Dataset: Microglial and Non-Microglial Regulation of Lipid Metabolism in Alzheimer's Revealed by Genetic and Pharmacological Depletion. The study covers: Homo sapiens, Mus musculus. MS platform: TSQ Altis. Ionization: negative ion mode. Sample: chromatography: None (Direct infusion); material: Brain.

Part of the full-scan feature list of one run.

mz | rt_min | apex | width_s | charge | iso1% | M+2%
990.4 | 0.88 | 4.3e4 | 6 | - | - | -
902.7 | 0.88 | 3.9e4 | 6 | - | - | -
936.5 | 0.90 | 6.6e4 | 10 | - | - | -
712.8 | 0.90 | 6.1e4 | 6 | - | - | -
638.4 | 0.90 | 5.8e4 | 16 | - | - | -
939.1 | 0.90 | 3.8e4 | 7 | - | - | -
701.0 | 0.91 | 9.7e4 | 10 | 1 | 53 | -
681.5 | 0.91 | 6.9e4 | 6 | - | - | -
669.8 | 0.91 | 6.3e4 | 11 | - | - | -
826.5 | 0.92 | 9.2e4 | 43 | 1 | 81 | -
668.6 | 0.92 | 8.2e4 | 4 | - | - | -
682.3 | 0.92 | 6.5e4 | 22 | - | - | -
924.7 | 0.92 | 4.9e4 | 5 | - | - | -
742.3 | 0.94 | 1.5e5 | 6 | - | - | -
999.4 | 0.94 | 5.2e4 | 6 | - | - | -
823.1 | 0.95 | 4.9e4 | 6 | - | - | -
664.8 | 0.96 | 5.2e4 | 9 | - | - | -
958.0 | 0.96 | 4.9e4 | 3 | - | - | -
